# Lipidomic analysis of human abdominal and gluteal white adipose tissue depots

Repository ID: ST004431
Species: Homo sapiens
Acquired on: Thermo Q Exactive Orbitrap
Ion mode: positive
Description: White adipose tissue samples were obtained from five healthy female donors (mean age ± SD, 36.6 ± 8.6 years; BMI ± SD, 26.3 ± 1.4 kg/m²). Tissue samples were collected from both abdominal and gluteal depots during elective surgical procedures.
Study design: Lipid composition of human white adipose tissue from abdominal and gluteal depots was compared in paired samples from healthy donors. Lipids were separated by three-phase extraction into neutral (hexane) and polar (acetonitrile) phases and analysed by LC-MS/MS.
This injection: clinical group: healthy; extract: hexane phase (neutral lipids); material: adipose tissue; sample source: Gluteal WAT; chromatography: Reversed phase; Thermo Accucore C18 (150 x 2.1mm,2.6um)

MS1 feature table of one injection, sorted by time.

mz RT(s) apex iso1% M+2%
689.4936 14 2.8e4 - -
358.1509 27 3.3e4 - -
645.9687 27 3.2e4 - -
337.2742 27 3.0e4 - -
280.1629 27 2.8e4 - -
396.3680 30 3.4e4 - -
314.1473 30 3.0e4 - -
548.8390 35 3.1e4 - -
520.3336 46 9.2e5 - -
316.2122 46 8.3e5 - -
564.3599 46 4.7e5 - -
430.9145 46 4.3e5 - -
608.3866 46 2.7e5 - -
447.9046 46 2.0e5 - -
652.4125 46 1.7e5 - -
261.1121 49 1.3e6 - -
273.1370 49 1.0e6 - -
330.2277 49 1.7e5 - -
284.1875 49 1.5e5 - -
368.8831 49 8.0e4 - -
272.1860 49 7.5e4 - -
286.2018 49 6.7e4 - -
270.1916 51 1.5e6 - -
402.2706 51 1.2e6 - -
298.1865 51 1.1e6 - -
342.2127 51 1.1e6 - -
262.2382 51 8.6e5 - -
386.2392 51 7.9e5 - -
328.2334 51 6.0e5 - -
273.1677 51 5.7e5 - -
341.2289 51 4.3e5 - -
400.2550 51 3.7e5 - -
298.2228 51 2.7e5 - -
372.2598 51 2.7e5 - -
300.2783 51 2.3e5 - -
260.1860 51 1.9e5 - -
287.1477 51 1.1e5 - -
268.2122 54 9.9e5 - -
299.1107 54 5.2e5 - -
255.1574 54 5.0e5 - -
309.2276 54 3.4e5 - -
293.1964 54 2.1e5 - -
310.2229 57 9.8e4 - -
262.1290 59 9.6e5 - -
474.3072 59 2.3e5 - -
299.1835 59 2.3e5 - -
279.0937 59 1.2e5 - -
304.1765 59 1.1e5 - -
505.8562 59 9.3e4 - -
251.1645 59 9.2e4 - -
358.2594 59 8.9e4 - -
297.1698 59 7.5e4 - -
295.1536 59 7.5e4 - -
263.1647 59 6.2e4 - -
342.2641 59 4.4e4 - -
300.2902 62 1.5e6 19 -
304.3003 62 1.0e6 26 -
376.3064 62 7.7e5 24 -
357.1475 62 7.2e5 - -
290.2694 62 6.3e5 - -
371.1632 62 5.5e5 25 -
343.2959 62 4.8e5 - -
326.1967 62 4.3e5 - -
311.1858 62 3.8e5 - -
341.1964 62 3.6e5 - -
460.2705 62 3.5e5 - -
354.2281 62 3.4e5 - -
468.3906 62 3.2e5 27 -
415.2122 62 3.0e5 - -
395.3651 62 2.7e5 - -
356.2436 62 2.6e5 - -
271.1888 62 2.5e5 - -
329.0056 62 2.5e5 - -
432.2388 62 2.3e5 - -
682.3642 62 2.2e5 - -
285.1336 62 2.2e5 - -
258.2796 62 2.1e5 - -
265.1804 62 2.0e5 - -
288.2537 62 2.0e5 - -
337.2006 62 1.9e5 - -
343.1317 62 1.9e5 - -
460.2940 62 1.9e5 - -
267.1232 62 1.9e5 - -
319.2848 62 1.8e5 - -
295.1910 62 1.8e5 - -
504.3209 62 1.7e5 - -
385.1789 62 1.7e5 - -
336.3113 62 1.7e5 - -
382.2591 62 1.6e5 - -
294.2644 62 1.5e5 - -
548.3471 62 1.4e5 - -
416.2680 62 1.3e5 - -
332.2800 62 1.3e5 - -
255.1959 62 1.2e5 - -
592.3737 62 1.1e5 - -
323.1855 62 1.1e5 - -
267.1593 62 1.0e5 - -
316.2851 62 1.0e5 - -
372.2388 62 9.5e4 - -
362.2902 62 9.3e4 - -
